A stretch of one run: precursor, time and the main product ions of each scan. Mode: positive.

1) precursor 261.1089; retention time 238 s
mz: 218.912, 224.919, 227.081, 253.122, 261.106
Height: 0.108, 0.231, 0.161, 0.215, 1.000

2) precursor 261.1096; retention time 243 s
mz: 133.060, 151.082, 172.118, 184.076, 215.119, 225.075, 229.914, 230.056, 245.073, 261.111
Height: 0.067, 0.073, 0.073, 0.073, 0.091, 0.076, 0.118, 0.076, 0.082, 1.000

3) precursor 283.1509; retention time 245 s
mz: 127.130, 131.978, 205.114, 226.221, 260.921, 263.081, 264.094, 273.094, 275.135, 283.151
Height: 0.106, 0.123, 0.136, 0.144, 0.144, 0.161, 0.127, 0.119, 0.127, 1.000

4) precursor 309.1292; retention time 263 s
mz: 87.079, 185.093, 198.052, 204.932, 232.986, 236.875, 271.114, 274.102, 297.149, 309.133
Height: 0.198, 0.152, 0.157, 0.143, 0.134, 0.194, 0.161, 0.138, 0.129, 1.000

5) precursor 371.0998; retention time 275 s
mz: 114.061, 181.040, 208.088, 213.043, 214.045, 231.051, 233.062, 249.061, 275.078, 371.101
Height: 0.119, 0.119, 0.111, 0.140, 0.132, 0.268, 0.115, 0.123, 0.214, 1.000

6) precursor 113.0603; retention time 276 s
mz: 113.060, 113.114, 113.138
Height: 1.000, 0.051, 0.015

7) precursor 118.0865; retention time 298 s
mz: 100.027, 100.993, 118.085
Height: 0.231, 0.284, 1.000

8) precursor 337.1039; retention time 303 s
mz: 177.099, 235.131, 265.163, 269.905, 272.884, 273.134, 335.213, 335.246, 335.407, 337.105
Height: 0.136, 0.097, 0.125, 0.170, 0.159, 0.170, 0.205, 0.091, 0.148, 1.000

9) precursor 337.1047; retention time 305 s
mz: 123.120, 201.921, 207.096, 258.896, 270.881, 309.044, 327.953, 335.228, 335.233, 337.103
Height: 0.156, 0.102, 0.102, 0.093, 0.176, 0.117, 0.122, 0.107, 0.102, 1.000

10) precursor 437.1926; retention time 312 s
mz: 203.063, 303.129, 361.241, 369.199, 376.196, 382.335, 386.204, 407.755, 435.273, 437.193
Height: 0.036, 0.034, 0.031, 0.032, 0.032, 0.039, 0.047, 0.040, 0.033, 1.000

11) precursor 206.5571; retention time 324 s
mz: 87.994, 105.034, 160.997, 172.856, 179.004, 189.160, 195.045, 197.017, 198.986, 204.052
Height: 0.120, 1.000, 0.215, 0.126, 0.120, 0.120, 0.147, 0.309, 0.079, 0.115

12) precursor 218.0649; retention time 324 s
mz: 105.033, 106.041, 160.992, 179.006, 195.049, 197.011, 198.105, 204.061, 215.024, 216.026
Height: 1.000, 0.194, 0.469, 0.200, 0.292, 0.766, 0.171, 0.194, 0.663, 0.154

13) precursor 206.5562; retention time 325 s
mz: 105.033, 146.976, 147.987, 160.989, 161.983, 179.001, 186.040, 195.049, 197.012, 204.054
Height: 1.000, 0.169, 0.258, 0.177, 0.218, 0.331, 0.363, 0.347, 0.637, 0.218

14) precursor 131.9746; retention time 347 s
mz: 86.095, 109.016, 113.964, 114.008, 131.975
Height: 0.138, 0.262, 1.000, 0.138, 0.193

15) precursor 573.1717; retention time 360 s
mz: 125.101, 290.894, 304.104, 386.764, 399.386, 442.256, 449.277, 533.928, 544.067, 573.169
Height: 0.138, 0.153, 0.194, 0.255, 0.143, 0.148, 0.138, 0.148, 0.189, 1.000

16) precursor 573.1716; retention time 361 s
mz: 296.875, 307.230, 376.656, 397.189, 428.853, 442.876, 521.303, 541.840, 542.925, 573.172
Height: 0.201, 0.187, 0.288, 0.194, 0.288, 0.201, 0.201, 0.245, 0.194, 1.000

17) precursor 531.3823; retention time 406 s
mz: 140.069, 175.096, 246.078, 246.888, 263.127, 468.223, 478.771, 493.785, 523.506, 531.380
Height: 0.197, 0.212, 0.197, 0.197, 0.212, 0.307, 0.263, 0.190, 0.175, 1.000

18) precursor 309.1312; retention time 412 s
mz: 183.857, 204.883, 239.117, 246.856, 247.103, 253.144, 293.194, 307.164, 307.202, 309.131
Height: 0.136, 0.086, 0.063, 0.106, 0.063, 0.060, 0.086, 0.100, 0.063, 1.000

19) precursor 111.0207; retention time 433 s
mz: 88.004, 88.025, 99.012, 100.025, 100.955, 101.027
Height: 0.463, 1.000, 0.927, 0.854, 0.610, 0.878

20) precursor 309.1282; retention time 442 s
mz: 97.063, 151.133, 219.876, 253.080, 271.901, 276.878, 282.862, 293.084, 307.250, 309.127
Height: 0.112, 0.151, 0.117, 0.137, 0.171, 0.127, 0.137, 0.127, 0.146, 1.000

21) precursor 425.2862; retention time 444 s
mz: 82.028, 159.119, 171.137, 216.966, 217.122, 284.815, 312.703, 337.390, 406.486, 425.287
Height: 0.036, 0.027, 0.023, 0.022, 0.037, 0.022, 0.022, 0.037, 0.025, 1.000

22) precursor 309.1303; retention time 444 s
mz: 97.100, 159.139, 163.075, 218.868, 263.201, 263.234, 273.875, 291.155, 307.261, 309.129
Height: 0.237, 0.166, 0.237, 0.201, 0.187, 0.216, 0.180, 0.216, 0.137, 1.000

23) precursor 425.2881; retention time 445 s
mz: 101.057, 243.091, 298.958, 309.240, 390.769, 404.857, 408.741, 414.823, 423.717, 425.287
Height: 0.089, 0.082, 0.089, 0.071, 0.071, 0.103, 0.089, 0.075, 0.096, 1.000

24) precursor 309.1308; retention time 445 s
mz: 123.118, 184.890, 200.856, 219.213, 223.122, 254.089, 256.814, 287.929, 299.695, 309.129
Height: 0.079, 0.064, 0.094, 0.105, 0.116, 0.071, 0.086, 0.097, 0.127, 1.000

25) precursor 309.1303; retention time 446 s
mz: 183.852, 185.161, 260.867, 304.340, 305.863, 307.265, 307.300, 309.131
Height: 0.168, 0.210, 0.196, 0.175, 0.098, 0.126, 0.126, 1.000

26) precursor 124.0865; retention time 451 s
mz: 89.025, 124.087
Height: 0.275, 1.000

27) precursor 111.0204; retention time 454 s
mz: 79.016, 84.946, 88.005, 97.011, 98.944
Height: 0.917, 0.778, 0.750, 0.694, 1.000

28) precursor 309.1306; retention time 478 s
mz: 193.123, 200.862, 244.874
Height: 1.000, 0.889, 0.741

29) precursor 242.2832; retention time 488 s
mz: 237.016, 242.285
Height: 0.090, 1.000

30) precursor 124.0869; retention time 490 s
mz: 81.073, 124.087
Height: 0.138, 1.000

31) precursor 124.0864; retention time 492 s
mz: 123.094, 124.036, 124.088
Height: 0.218, 0.170, 1.000

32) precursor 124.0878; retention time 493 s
mz: 123.092, 123.127, 124.039, 124.088, 124.112
Height: 0.220, 0.164, 0.190, 1.000, 0.154

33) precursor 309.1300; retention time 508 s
mz: 103.067, 162.907, 184.887, 277.871, 309.132
Height: 0.158, 0.121, 0.105, 0.153, 1.000

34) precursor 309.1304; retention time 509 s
mz: 184.888, 219.874, 242.849, 259.871, 307.112, 309.132
Height: 0.096, 0.135, 0.100, 0.052, 0.108, 1.000

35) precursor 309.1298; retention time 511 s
mz: 231.926, 236.875, 242.852, 252.862, 300.030, 309.128
Height: 0.163, 0.140, 0.118, 0.131, 0.050, 1.000

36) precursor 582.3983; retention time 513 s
mz: 115.112, 117.090, 173.152, 191.163, 200.128, 243.177, 282.344, 579.922, 580.374, 582.404
Height: 0.061, 0.050, 0.060, 0.050, 0.055, 0.079, 0.053, 0.085, 0.051, 1.000

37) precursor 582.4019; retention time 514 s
mz: 100.087, 115.114, 117.093, 173.156, 231.194, 256.154, 370.888, 456.312, 465.010, 582.405
Height: 0.059, 0.098, 0.108, 0.096, 0.091, 0.057, 0.069, 0.071, 0.061, 1.000

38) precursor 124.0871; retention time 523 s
mz: 107.060, 124.088
Height: 0.104, 1.000

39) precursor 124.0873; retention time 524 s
mz: 123.091, 123.966, 124.031, 124.087, 124.132
Height: 0.371, 0.073, 0.079, 1.000, 0.099

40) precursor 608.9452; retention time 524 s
mz: 81.032, 115.108, 173.152, 174.159, 191.163, 272.197, 301.219, 545.363, 607.435, 608.944
Height: 0.738, 1.000, 0.708, 0.646, 0.923, 0.554, 0.539, 1.000, 0.523, 0.908

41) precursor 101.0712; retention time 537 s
mz: 83.068, 101.072
Height: 0.309, 1.000

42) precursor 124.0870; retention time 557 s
mz: 123.093, 123.963, 124.031, 124.087, 124.125
Height: 0.111, 0.089, 0.063, 1.000, 0.075

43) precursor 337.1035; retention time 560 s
mz: 166.166, 170.032, 335.188
Height: 0.957, 1.000, 0.826

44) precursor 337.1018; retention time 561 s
mz: 98.919, 184.893, 191.907, 294.205, 335.211, 337.103
Height: 0.127, 0.110, 0.173, 0.069, 0.127, 1.000

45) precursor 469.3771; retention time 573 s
mz: 167.914, 178.084, 226.961, 231.199, 287.193, 301.996, 380.209, 400.996, 467.379, 469.377
Height: 0.269, 0.219, 0.311, 0.219, 0.219, 0.277, 0.319, 0.277, 0.202, 1.000

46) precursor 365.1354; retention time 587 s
mz: 135.004, 196.863, 198.860, 226.950, 318.108, 365.134
Height: 0.195, 0.078, 0.211, 0.156, 0.203, 1.000

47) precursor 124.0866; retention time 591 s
mz: 123.092, 124.033, 124.087
Height: 0.181, 0.063, 1.000

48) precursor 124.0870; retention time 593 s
mz: 123.093, 123.964, 124.026, 124.087
Height: 0.226, 0.074, 0.088, 1.000

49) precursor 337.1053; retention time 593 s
mz: 90.978, 253.176, 300.986, 318.957, 320.139, 335.330, 337.106
Height: 0.112, 0.168, 0.196, 0.245, 0.098, 0.126, 1.000

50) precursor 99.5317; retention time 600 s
mz: 79.017, 88.024, 92.941, 97.007, 97.029
Height: 0.755, 1.000, 0.355, 0.689, 0.711

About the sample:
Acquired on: maXis
Study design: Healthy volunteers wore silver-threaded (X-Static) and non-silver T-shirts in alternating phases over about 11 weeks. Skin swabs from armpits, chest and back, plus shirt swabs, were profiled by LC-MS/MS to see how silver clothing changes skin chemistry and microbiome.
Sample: run type: blank; method: reverse phase C18, positive ESI, Maxis Impact II
Project: Lululemon clothes study
